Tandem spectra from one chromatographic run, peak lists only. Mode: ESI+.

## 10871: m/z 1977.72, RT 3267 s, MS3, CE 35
1951.4182/100%  1963.7581/91%  1956.9431/47%  1932.2715/45%
1943.7690/42%  1974.0867/41%  1952.1072/32%  1958.4158/19%
1857.0774/17%  1793.7573/14%  1968.2380/14%  1939.4895/13%
1878.6516/13%  1962.9312/12%  1975.0613/12%  1948.7549/9%
1884.8665/8%  1935.5925/6%

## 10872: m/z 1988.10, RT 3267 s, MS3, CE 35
1937.9934/100%  1888.2136/82%  1977.7415/42%  1974.5801/30%
1926.6223/24%  1953.1182/24%  1947.6658/16%  1903.7466/11%
1985.1807/10%  1957.1506/9%  1827.4890/9%  1981.0022/8%
1939.1760/7%  1968.4417/6%  1925.9441/5%  1979.7651/5%
1978.7815/5%  1957.9868/4%

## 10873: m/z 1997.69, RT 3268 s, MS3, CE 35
1973.4924/100%  1882.8027/44%  1962.4705/29%  1990.1746/27%
1993.0630/26%  1939.6951/20%  1927.2825/15%  1995.3477/12%
1985.1094/11%  1907.8689/11%  1961.8674/10%  1956.9026/9%
1809.3643/8%  1920.0500/7%  1822.8188/6%  1975.8618/6%
1977.9824/6%  1839.4036/5%

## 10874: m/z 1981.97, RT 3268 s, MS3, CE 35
1910.4421/100%  1976.1772/79%  1973.5798/61%  1759.2954/61%
1978.2410/54%  1977.5759/34%  1885.6318/32%  1858.2090/25%
1952.8518/21%  1969.0437/15%  1945.6033/15%  1890.6755/13%
1959.5420/10%  1915.3201/10%  1935.8274/9%  1972.4807/9%
1861.1230/9%  1929.7200/9%

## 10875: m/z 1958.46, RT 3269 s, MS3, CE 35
1948.5017/100%  1904.7419/23%  1942.4844/22%  1930.1365/16%
1923.4292/15%  1956.9546/13%  1946.0515/13%  1878.9353/11%
1915.6057/9%  1954.2932/6%  1920.3232/6%  1846.3274/4%
1864.1184/4%  1880.0913/4%  1858.0889/3%  1924.4990/3%

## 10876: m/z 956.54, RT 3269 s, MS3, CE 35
821.4952/100%  826.7375/45%  740.4968/43%  939.5743/41%
679.5046/40%  857.6308/37%  688.8052/29%  842.3052/29%
450.4374/25%  712.9892/22%  559.1246/19%  382.3323/15%
758.8749/14%  596.4533/14%  836.6457/13%  609.5591/13%
681.6934/9%  695.5365/8%

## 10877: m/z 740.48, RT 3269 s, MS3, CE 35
712.6265/100%  577.5528/50%  722.6146/35%  627.3618/27%
478.1185/26%  641.6404/26%  337.4576/25%  365.1056/24%
586.3016/23%  695.8649/21%  324.2980/11%  222.3200/10%
462.2943/10%  643.3626/10%  596.4531/9%  540.2071/7%
582.4621/7%  478.7870/7%

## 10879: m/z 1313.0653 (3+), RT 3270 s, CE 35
1971.2037/100%  1980.2894/61%  1993.3665/53%  1947.6115/51%
1952.2653/49%  1992.2621/30%  1999.8406/22%  1969.3195/20%
1918.6171/19%  1989.2218/18%  1999.1420/16%  1957.8461/12%
1007.5085/9%  1138.6743/9%  1867.2072/8%  1876.0895/8%
1990.9847/7%  1748.8285/6%

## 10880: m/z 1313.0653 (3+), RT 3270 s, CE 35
1940.1302/100%  1978.8977/71%  1998.4789/63%  1953.3787/55%
1997.3116/34%  1986.9093/34%  1975.5710/32%  1936.5759/18%
1950.9064/12%  1957.8939/11%  1994.1688/10%  1993.5284/9%
1874.4015/8%  1906.3469/7%  1946.1863/7%  1930.5826/7%
1980.6354/6%  1782.5778/6%

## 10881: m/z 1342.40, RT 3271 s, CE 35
1094.5911/100%  1115.9402/79%  1324.7852/73%  465.9791/69%
751.6993/65%  1097.6709/60%  1142.6368/47%  1298.3252/45%
1323.7943/44%  1285.7822/42%  774.5657/38%  1210.6525/35%
530.4797/34%  909.3612/34%  566.2886/33%  1002.5646/33%
602.3899/32%  1313.2463/30%

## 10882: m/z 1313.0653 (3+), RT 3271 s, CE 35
1984.4432/100%  1986.7296/53%  1910.4358/52%  1980.8038/51%
1963.6539/43%  1959.4026/35%  1968.6566/32%  1967.9299/32%
1989.9583/29%  1916.1111/26%  1999.6007/24%  1953.8678/21%
1981.9259/18%  1894.8912/16%  1888.9364/14%  1994.8469/14%
1734.4938/13%  1993.7396/12%

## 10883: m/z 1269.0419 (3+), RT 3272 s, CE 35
1946.2577/100%  1915.7816/47%  1954.7792/38%  1983.9674/30%
1992.6969/30%  1962.3728/30%  1982.9264/29%  1919.5519/26%
1991.5110/25%  1897.3068/20%  1926.7987/19%  1980.4413/18%
1910.1335/17%  1993.7649/16%  1953.8446/16%  1973.4509/15%
1975.8412/12%  1995.6825/12%

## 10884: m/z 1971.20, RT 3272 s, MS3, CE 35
1913.5894/100%  1924.2419/77%  1969.3123/71%  1942.7144/63%
1881.6143/58%  1872.3335/52%  1882.3384/40%  1926.3435/35%
1888.6829/31%  1965.0364/29%  1931.7410/23%  1949.7224/19%
1955.8083/18%  1908.5974/17%  1843.5977/14%  1957.4382/10%
1954.9067/9%  1961.2175/9%

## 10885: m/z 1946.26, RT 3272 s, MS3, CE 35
1936.1223/100%  1872.1453/78%  1940.7063/37%  1891.5706/29%
1927.3503/26%  1849.7825/19%  1824.9417/15%  1880.5713/15%
1924.5000/15%  1918.4407/11%  1922.4104/11%  1910.7214/9%
1702.1538/8%  1919.5659/6%  1840.2393/6%  1896.1411/4%
1866.4421/4%  1696.0869/3%

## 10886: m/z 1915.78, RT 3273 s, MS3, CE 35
1911.2852/100%  1814.1060/69%  1831.3701/46%  1867.4778/39%
1864.0991/38%  1875.7354/30%  1844.1663/13%  1877.3728/13%
1900.8398/12%  1909.4578/11%  1515.2969/11%  1907.8850/10%
1888.0999/10%  1803.4709/8%  1855.7017/8%  1709.5056/7%
1840.1401/7%  930.7409/6%

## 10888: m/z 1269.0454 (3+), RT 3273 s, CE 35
1953.9763/100%  1912.8864/66%  1989.6130/45%  1982.5662/40%
1984.2015/28%  1943.1954/25%  1990.3883/19%  1967.6456/19%
1966.9325/16%  1039.5909/16%  1945.6931/12%  1988.9073/10%
1973.2571/9%  1384.4781/7%  1383.7738/6%  1735.0212/5%
1225.6907/5%  1976.3375/5%

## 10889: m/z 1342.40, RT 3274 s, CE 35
769.4222/100%  1276.3047/86%  1191.0325/78%  1235.0396/75%
804.2396/75%  1323.4933/66%  645.8491/62%  1324.3900/62%
1166.6532/59%  957.4645/50%  1235.9010/46%  1325.5590/44%
1277.3391/43%  1254.4062/43%  921.6937/38%  1209.7690/34%
1211.8696/26%  1148.8191/26%

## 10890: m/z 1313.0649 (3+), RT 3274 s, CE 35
1999.7504/100%  1903.4606/48%  1980.2867/32%  1938.0037/27%
1969.0106/23%  1996.4879/18%  1985.2308/14%  1979.3202/13%
1998.4083/11%  1941.8964/8%  1995.4843/8%  1997.1981/8%
1978.4833/7%  1945.9454/6%  1988.9753/5%  1989.8073/5%
1139.6168/5%  1947.7003/5%

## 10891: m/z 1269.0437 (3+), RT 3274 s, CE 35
1968.1166/100%  1889.5198/31%  1998.5217/17%  1963.0973/15%
1956.9144/14%  1988.7614/12%  1933.6654/12%  1997.2675/11%
1853.1920/10%  1949.9617/10%  1962.4847/8%  1986.0525/7%
1974.1427/6%  1868.7330/6%  1975.9655/6%  1992.2472/4%
1872.5773/4%  1944.7063/4%

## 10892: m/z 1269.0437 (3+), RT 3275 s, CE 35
1988.4159/100%  1902.9114/34%  1938.5204/30%  1986.0901/27%
1950.8152/21%  1383.9398/19%  1735.9950/14%  1922.6044/13%
1225.6826/13%  1888.3676/13%  1795.2023/10%  1039.7566/10%
1978.4220/8%  1994.4115/8%  1987.2382/8%  1858.6769/8%
1946.4034/8%  1040.7441/8%

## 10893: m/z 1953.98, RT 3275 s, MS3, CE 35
1921.5667/100%  1878.9492/87%  1876.4385/86%  1803.2256/51%
1931.3931/50%  1935.3901/48%  1950.1023/28%  1844.2007/25%
1896.0383/19%  1841.7310/18%  1946.0266/18%  1923.6880/17%
1863.6135/14%  1862.1577/14%  1947.9895/13%  1905.8210/13%
1899.2483/12%  1937.2688/11%

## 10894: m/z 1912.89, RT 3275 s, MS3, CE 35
1738.6797/100%  1819.0222/43%  1909.2402/30%  1908.3767/27%
1905.6777/24%  1903.2683/21%  1900.8157/12%  1910.1970/11%
1622.9265/10%  1842.2007/10%  1882.4197/9%  1888.5081/8%
1875.8533/6%  1861.9741/6%  1892.9797/5%  1262.1965/4%
1844.1484/4%  1868.3105/4%

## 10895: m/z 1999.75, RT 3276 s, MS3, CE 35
1985.7622/100%  1866.1509/67%  1995.0471/49%  1948.9700/36%
1920.0547/24%  1990.6152/23%  1937.7732/19%  1959.9314/16%
1989.5232/15%  1863.4854/15%  1775.6274/14%  1969.6887/8%
1927.0571/7%  1944.6819/7%  1987.7529/7%  1958.6282/6%
1932.9968/6%  1755.3506/6%

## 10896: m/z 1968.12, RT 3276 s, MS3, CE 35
1947.4905/100%  1952.4268/22%  1911.2258/17%  1951.2480/17%
1819.2954/10%  1877.5120/9%  1965.8115/6%  1916.7078/6%
1783.2517/6%  1963.4229/6%  1918.9983/4%  1949.8777/4%
1953.7808/4%  1854.5149/3%  1958.7627/3%

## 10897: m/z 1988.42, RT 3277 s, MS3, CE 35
1984.1670/100%  1978.7451/56%  1943.8137/13%  1919.5879/12%
1956.0627/11%  1969.8699/7%  1959.9602/6%  1928.9385/5%
1976.5754/5%  1968.4971/4%  1910.8083/4%  1957.0908/4%
1973.1311/4%

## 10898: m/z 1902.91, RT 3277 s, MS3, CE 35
1798.1075/100%  1884.0647/58%  1866.6713/25%  1790.2274/21%
1822.2466/18%  1896.5546/17%  1878.1086/16%  1846.3271/11%
1901.3817/11%  1887.6976/7%  1818.8407/6%  1808.4103/5%
1898.4128/4%  1823.2140/4%  543.8887/4%  541.6931/4%
1801.3618/4%  1899.6389/3%

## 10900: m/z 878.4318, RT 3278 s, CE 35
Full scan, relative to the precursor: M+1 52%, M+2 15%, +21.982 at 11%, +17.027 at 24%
634.1270/100%  489.3174/68%  560.3903/29%  389.9963/22%
487.3733/18%  659.3130/7%  606.1202/6%  605.4912/5%
392.2722/4%  319.1028/4%  542.1080/4%  774.5317/3%

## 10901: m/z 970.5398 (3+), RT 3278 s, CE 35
931.5869/100%  1340.3617/97%  1963.7601/82%  1947.1776/67%
1958.6725/51%  1926.3147/47%  1235.2816/45%  941.0430/43%
1867.6859/41%  1084.8276/35%  1029.4935/31%  1990.8518/31%
1971.7687/29%  1151.7692/24%  1960.1620/24%  908.5846/23%
1886.4904/22%  1192.6405/22%

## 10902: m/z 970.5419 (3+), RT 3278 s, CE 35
1340.5469/100%  931.6630/98%  1235.4653/52%  941.2849/50%
1029.4866/30%  1992.3243/26%  1084.7188/25%  859.5358/21%
1920.1628/20%  908.6087/17%  893.9140/17%  1094.7812/15%
730.8763/15%  1192.4990/14%  576.5457/12%  1396.9366/11%
880.1304/11%  1151.6965/11%

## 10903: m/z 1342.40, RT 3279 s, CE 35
1283.7469/100%  1276.8684/58%  1230.6174/49%  1254.5518/49%
1134.9089/47%  1323.9771/47%  1211.0685/40%  1167.5831/37%
1268.7648/36%  1176.5908/35%  1071.5330/29%  1193.5414/25%
1209.6407/22%  1150.8579/22%  759.3532/20%  1166.3693/20%
1090.2271/20%  1133.9153/18%

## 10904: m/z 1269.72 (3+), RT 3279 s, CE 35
1964.6566/100%  1944.2137/73%  1988.1202/50%  1916.1698/36%
1990.2855/24%  1991.5726/23%  1967.4481/22%  1879.2307/20%
1969.5690/19%  1977.0154/15%  1998.0265/14%  1985.0969/14%
1896.2335/14%  1960.3087/13%  1965.6715/13%  1899.1139/13%
1979.6420/12%  1994.9261/12%

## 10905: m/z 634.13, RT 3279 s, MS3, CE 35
390.0331/100%  487.2080/71%  606.4406/54%  319.0369/16%
464.3052/15%  237.5616/13%  605.8386/11%

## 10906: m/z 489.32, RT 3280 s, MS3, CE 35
245.1671/100%  463.0930/3%

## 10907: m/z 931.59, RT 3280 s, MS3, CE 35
807.8613/100%  848.5050/57%

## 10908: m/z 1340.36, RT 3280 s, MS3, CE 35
1242.1738/100%  561.6691/81%  1276.2489/71%  1202.9612/56%
1184.4019/51%  1290.2500/46%  946.6991/44%  1140.5321/36%
701.1758/35%  1194.6262/34%  1322.5691/30%  1263.2744/28%
938.3082/28%  1144.9286/22%  1328.7799/22%  895.8870/21%
1149.5841/18%  1283.5653/18%

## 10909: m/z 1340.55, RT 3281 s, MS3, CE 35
1276.0939/100%  1130.2087/95%  1087.7153/75%  1112.2092/74%
1194.7576/70%  1282.6599/67%  1230.5985/63%  1213.4572/51%
1217.2925/49%  1158.9830/47%  1285.3660/46%  1265.8240/44%
1186.2494/42%  1211.9521/41%  1104.0145/40%  1172.0476/35%
1283.5409/35%  975.4424/33%

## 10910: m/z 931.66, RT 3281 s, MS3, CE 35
856.2098/100%  758.2623/83%  877.0999/79%  697.5387/66%
800.8866/60%  861.2944/59%  887.0392/59%  792.5701/50%
821.2014/48%  503.9127/37%  882.7158/36%  796.8517/33%
656.4986/29%  785.6500/27%  809.9929/22%  817.1065/20%
654.6429/20%  844.8862/16%

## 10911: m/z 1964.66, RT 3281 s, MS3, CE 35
1930.7556/100%  1951.4741/22%  1962.3650/21%  1838.3613/13%
1943.8889/12%  1904.2722/11%  1952.8049/11%  1928.3870/10%
1901.2109/10%  1933.1770/9%  1935.1106/8%  1927.4487/8%
1936.5872/7%  1869.9146/6%  1894.9956/6%  1939.2786/5%
1931.6379/5%  1801.3267/5%

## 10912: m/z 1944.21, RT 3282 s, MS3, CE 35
1829.5088/100%  1888.7742/34%  1855.1033/25%  1923.2571/24%
1893.7214/18%  1804.5801/15%  1898.9124/15%  1924.1418/15%
1818.1211/12%  1927.4363/10%  1910.8962/7%  1922.5745/7%
1883.0020/7%  1753.9858/6%  1494.7109/6%  1941.7356/5%
1889.6167/5%  1858.4626/5%

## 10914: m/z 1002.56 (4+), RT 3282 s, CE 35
1948.5536/100%  1984.4216/89%  1907.2117/74%  1992.1979/72%
1983.2433/58%  1952.6819/36%  1838.5028/29%  1993.1461/26%
1953.4397/26%  1975.2035/25%  1893.5653/22%  1890.7249/22%
1871.2009/22%  1932.1583/21%  1972.8256/19%  1941.6080/19%
1976.5281/18%  1988.5363/18%

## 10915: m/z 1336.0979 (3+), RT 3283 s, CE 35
1972.8170/100%  1974.3595/47%  1914.7316/42%  1942.5011/38%
1996.5756/25%  1984.6072/21%  1969.7435/21%  1966.4540/19%
1999.9456/14%  1943.8593/13%  1903.7698/13%  1952.7893/12%
1899.6986/12%  1986.0187/10%  1978.9208/8%  1950.2504/7%
1892.6774/7%  1990.9250/7%

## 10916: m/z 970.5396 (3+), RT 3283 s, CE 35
1977.5822/100%  1995.5157/93%  1939.9323/56%  1993.8733/54%
1340.2660/43%  931.5134/37%  1235.2257/30%  1996.3910/25%
941.0632/23%  1886.6278/21%  1991.0465/20%  1970.9401/18%
1029.4980/17%  1945.3997/15%  859.5620/14%  1999.6266/11%
1985.4358/10%  1968.0555/10%

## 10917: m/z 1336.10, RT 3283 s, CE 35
1253.6267/100%  1262.6648/63%  856.6896/56%  1318.7300/38%
1044.3533/32%  1204.3276/31%  1312.4506/28%  834.7607/25%
995.1420/25%  1169.9285/24%  1154.2928/23%  1185.7410/22%
1073.9387/21%  755.5559/21%  933.9366/17%  1082.1810/17%
1196.4274/14%  1092.7167/12%

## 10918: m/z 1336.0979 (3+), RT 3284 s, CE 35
1978.0541/100%  1874.1697/81%  1994.3098/74%  1940.7457/65%
1957.0463/52%  1995.6707/51%  1963.8746/42%  1880.1849/36%
1773.0262/32%  1999.5240/29%  1990.9547/23%  1967.9628/23%
1953.6071/20%  1929.1647/19%  1958.9403/19%  1965.3162/16%
1908.7257/15%  1931.5314/15%

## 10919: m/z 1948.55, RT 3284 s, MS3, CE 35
1934.4460/100%  1906.9907/42%  1930.9470/11%  1898.5491/8%
1943.0999/5%  1922.2659/4%  1928.3486/3%  1661.9807/3%

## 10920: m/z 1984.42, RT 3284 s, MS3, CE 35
1971.6707/100%  1974.8047/76%  1895.3645/53%  1952.3101/50%
1957.3062/49%  1915.7063/39%  1953.3245/19%  1944.0481/9%
1962.4746/8%  1804.0959/6%  1966.2195/6%  1970.1809/4%
1806.5298/4%  1982.5662/4%  1969.3660/4%  1946.1382/3%

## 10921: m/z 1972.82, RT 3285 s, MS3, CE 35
1951.0017/100%  1936.2532/74%  1904.8494/74%  1966.5344/56%
1921.4412/48%  1968.1670/48%  1947.8101/30%  1932.2229/20%
1940.0222/19%  1945.5396/13%  1900.2710/9%  1946.2742/7%
1934.1716/7%  1909.8093/6%  1931.6016/5%  1969.7800/5%
1822.2026/5%  1784.9485/5%

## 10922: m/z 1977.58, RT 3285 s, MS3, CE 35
1944.6521/100%  1941.4104/94%  1953.9529/41%  1963.0410/31%
1955.8372/21%  1866.2322/21%  1888.4233/17%  1977.5613/14%
1895.3960/11%  1957.3801/11%  1940.6558/11%  1844.3665/10%
1930.8679/9%  1899.0522/9%  1846.7615/8%  1956.6394/8%
1971.0208/7%  1853.1384/7%

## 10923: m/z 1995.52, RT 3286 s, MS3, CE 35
1991.3459/100%  1946.5486/62%  1930.9041/50%  1910.4084/44%
1912.4255/32%  1952.4207/27%  1989.2161/20%  1965.3450/19%
1978.3860/14%  1960.3086/12%  1915.1689/11%  1958.4468/10%
1968.6094/8%  1899.6392/6%  1880.0269/6%  1985.4153/6%
1959.5945/6%  1938.0356/6%

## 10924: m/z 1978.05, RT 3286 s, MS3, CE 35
1907.9827/100%  1942.7620/73%  1968.1829/58%  1951.0598/41%
1928.8650/35%  1936.4941/24%  1867.9004/20%  1962.0081/16%
1938.3176/12%  1930.9573/12%  1957.9043/10%  1901.0293/8%
1971.7166/7%  1762.6326/7%  1975.9854/6%  1906.7756/6%
1970.5608/5%  1890.2590/5%

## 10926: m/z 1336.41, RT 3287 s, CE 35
1318.5315/100%  921.9062/50%  1237.5256/48%  1091.6184/43%
922.8416/34%  1142.6797/31%  998.7418/27%  370.3086/20%
1148.8748/15%  842.2832/15%

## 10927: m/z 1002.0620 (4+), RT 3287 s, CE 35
1977.0974/100%  1932.2097/62%  1953.2238/50%  1917.6956/34%
1924.9470/30%  1924.2185/25%  1984.9535/24%  1884.1405/21%
1983.3289/14%  1903.4885/13%  1980.1251/12%  1979.3108/11%
1961.7994/11%  1991.6272/10%  1909.3998/10%  1940.0876/9%
1880.8588/8%  1864.9232/8%

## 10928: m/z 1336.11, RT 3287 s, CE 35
1171.3938/100%  1228.5571/34%  1120.9106/31%  1070.7568/30%
1194.7526/28%  1211.6628/28%  1317.8367/25%  1029.4784/17%
900.5413/12%  1249.9075/11%  1236.6372/10%  1137.5424/10%
862.4292/9%  1318.8289/7%  1321.5520/7%  768.9923/6%

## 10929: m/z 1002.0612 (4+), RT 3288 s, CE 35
1981.7844/100%  1999.5397/82%  1979.3517/62%  1997.8331/60%
1990.4573/34%  1985.5852/25%  1992.7996/22%  1839.7330/22%
1982.7675/20%  1955.3571/20%  1946.9293/13%  1926.0736/12%
1959.7693/12%  1962.5201/11%  1988.9137/8%  1863.7025/8%
1921.6442/7%  1958.0316/7%

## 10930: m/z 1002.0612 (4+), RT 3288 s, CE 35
1997.1176/100%  1945.4919/36%  1905.1117/24%  1962.9377/18%
1985.1769/17%  1942.1964/14%  1950.4532/12%  1966.7865/11%
1948.3959/10%  1919.3185/9%  1980.0460/9%  985.3700/8%
1882.9070/7%  1930.6442/7%  1937.1752/6%  1943.3601/6%
984.0416/6%  1920.6757/5%

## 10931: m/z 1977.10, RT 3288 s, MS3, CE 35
1969.5261/100%  1843.2058/61%  1931.2100/33%  1863.6536/19%
1894.4421/13%  1958.0427/13%  1968.3452/11%  1971.9297/7%
1951.8989/5%  1924.3284/4%  1909.3333/4%  1966.2053/4%

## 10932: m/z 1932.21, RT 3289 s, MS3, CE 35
1892.7676/100%  1871.0359/73%  1902.7874/60%  1895.6489/23%
1907.7634/20%  1927.3794/16%  1881.7869/16%  1864.2922/13%
1866.7043/8%  1906.7388/8%  1929.2866/8%  1831.1814/6%
1884.0144/6%  1914.8113/6%  1741.9297/6%  1924.8918/6%
1825.8396/5%  1886.2090/5%

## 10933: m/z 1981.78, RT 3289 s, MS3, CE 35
1964.8240/100%  1978.9167/84%  1865.8640/76%  1940.4297/67%
1980.2695/42%  1974.0911/40%  1907.2183/39%  1977.7444/30%
1945.6707/24%  1971.7886/22%  1951.1238/19%  1956.8301/14%
1942.3611/14%  1819.3374/13%  1965.6072/10%  1947.0862/10%
1970.5315/9%  1818.0496/9%

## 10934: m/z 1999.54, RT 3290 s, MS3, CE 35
1901.6226/100%  1969.5564/73%  1997.1882/71%  1970.9084/31%
1913.2922/26%  1926.9102/21%  1767.3328/15%  1941.0967/15%
1968.2566/14%  1878.2034/13%  1994.2097/12%  1917.7634/12%
1995.1960/11%  1987.2905/10%  1946.2346/9%  1966.3794/8%
1950.1750/8%  1925.9055/8%

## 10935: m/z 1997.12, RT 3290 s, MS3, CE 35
1990.7009/100%  1885.4397/33%  1975.6851/21%  1985.0437/21%
1963.8120/20%  1994.1604/19%  1953.8494/15%  1950.0771/14%
1928.8245/12%  1982.6499/12%  1926.8765/10%  1978.2271/7%
1919.8228/7%  1923.9597/7%  1966.0452/7%  1967.7803/6%
1909.4727/6%  1798.9348/6%

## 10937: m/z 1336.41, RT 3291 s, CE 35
1297.3644/100%  1317.7614/29%  604.5132/28%  1068.4694/19%
559.7308/18%  1051.4867/14%  1320.1801/12%  1183.3495/11%
795.8263/7%  1292.6653/6%  673.9009/4%  972.5934/4%
880.2123/4%

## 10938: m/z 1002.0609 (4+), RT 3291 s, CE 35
1997.7479/100%  1983.5768/56%  1851.0441/20%  1973.2145/18%
1995.0759/15%  1971.6165/13%  1833.6956/11%  1898.4554/10%
1952.5267/9%  1982.6122/8%  1874.7496/7%  1964.5160/7%
1904.8591/6%  1988.6036/6%  1989.9806/6%  1922.6383/6%
1968.3246/5%  1985.6915/5%

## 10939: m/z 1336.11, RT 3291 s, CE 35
1320.8284/100%  1223.5459/69%  1179.8480/33%  586.4664/30%
816.5665/24%  1283.1471/20%  1307.7083/15%

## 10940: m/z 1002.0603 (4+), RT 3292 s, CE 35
1949.7081/100%  1969.2245/60%  969.4075/58%  968.1569/56%
1993.6853/19%  1992.8992/19%  1977.4993/18%  964.7524/15%
1907.1298/15%  1982.1492/14%  1912.1005/13%  1033.7000/13%
1999.8268/13%  980.5342/12%  1081.6730/12%  1032.5317/11%
1924.5867/11%  1932.8998/11%

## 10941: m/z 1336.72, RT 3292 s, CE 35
1265.7023/100%  1319.5056/60%  868.5560/53%  1291.5566/49%
1226.6064/47%  1164.3026/33%  1219.6522/33%  1280.4385/32%
1024.5859/28%  595.1851/13%  1058.1472/11%

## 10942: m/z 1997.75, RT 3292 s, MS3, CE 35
1983.3018/100%  1952.2407/63%  1965.8135/52%  1993.4062/43%
1977.3542/37%  1961.7366/36%  1939.2346/24%  1951.1943/21%
1926.4192/21%  1893.4731/16%  1949.2986/16%  1946.8989/15%
1953.0413/14%  1972.6523/13%  1934.4409/12%  1988.4060/8%
1979.9202/7%  1942.8271/7%

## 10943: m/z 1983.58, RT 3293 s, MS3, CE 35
1938.5012/100%  1951.9319/41%  1929.9431/38%  1818.6101/31%
1973.3650/26%  1816.1379/25%  1976.7644/24%  1891.4197/23%
1911.1865/20%  1953.9431/18%  1971.7942/17%  1981.2207/15%
1943.3445/14%  1925.3665/13%  1897.4578/10%  1878.4365/9%
1960.5237/9%  1949.9353/8%

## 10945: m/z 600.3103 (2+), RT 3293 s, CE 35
735.5020/100%  709.3281/85%  1034.5280/70%  465.1972/62%
491.3589/51%  935.4305/27%  517.8020/23%  806.5189/19%
394.1346/15%  437.2237/9%  295.1287/7%  562.3647/5%
638.4946/4%  503.8849/4%

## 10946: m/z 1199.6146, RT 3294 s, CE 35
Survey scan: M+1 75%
735.3792/100%  1034.5785/83%  806.4879/37%  709.3869/35%
491.2670/17%  935.4180/16%  570.3168/12%  1181.5149/9%
641.4297/5%  790.5352/5%  905.5431/5%  681.4307/4%
1016.5220/4%  638.3189/3%  496.2773/3%

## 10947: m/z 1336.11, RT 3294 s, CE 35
1320.0988/100%  1135.0591/76%  1138.6637/60%  1003.5836/55%
1310.7393/54%  1318.7559/52%  1190.7626/38%  944.5895/34%
1311.5710/32%  1264.9360/31%  609.5229/27%  1317.7335/26%
748.7183/25%  871.6234/24%  1308.0784/22%  1141.1476/19%
714.6953/14%  414.4105/8%

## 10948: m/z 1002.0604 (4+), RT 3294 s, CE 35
1975.6840/100%  1993.5319/62%  1947.3538/41%  1986.0134/31%
1911.7047/25%  1930.1244/25%  1850.6805/21%  1963.7281/19%
1945.7821/13%  1965.5905/11%  984.0105/8%  1977.9603/8%
1996.5323/8%  1869.3539/8%  969.2335/7%  1952.3256/7%
984.7123/6%  1982.0150/6%

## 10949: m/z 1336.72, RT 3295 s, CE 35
1154.9600/100%  1143.3522/47%  1164.4858/37%  1197.2288/31%
1238.9261/27%  1100.6840/22%  1156.3702/22%  1153.0264/20%
1214.7334/15%  1319.6588/11%  469.1828/10%  1225.6531/6%

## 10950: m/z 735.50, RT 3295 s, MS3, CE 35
570.2960/100%  491.2567/88%  326.1364/45%  471.2222/12%
425.3210/9%  453.1148/8%  542.5026/7%  226.9913/6%
717.3733/6%  638.4005/6%  473.1930/4%  245.2300/3%

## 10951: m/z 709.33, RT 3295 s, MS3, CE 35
681.4176/100%  610.3560/36%  664.3849/32%  638.3875/29%
567.3214/25%  562.3629/20%  691.5363/17%  465.2069/15%
539.2877/11%  496.2275/8%  517.2016/8%  511.2038/7%
636.5157/5%  420.3773/5%  392.2025/5%  463.1783/4%
394.2602/4%  316.3746/3%

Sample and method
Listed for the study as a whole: food metagenome, blank sample
Instrument: LTQ-FT (Thermo Fisher Scientific)
Sample: organism: food metagenome; food: Cheeses (processed)
Study: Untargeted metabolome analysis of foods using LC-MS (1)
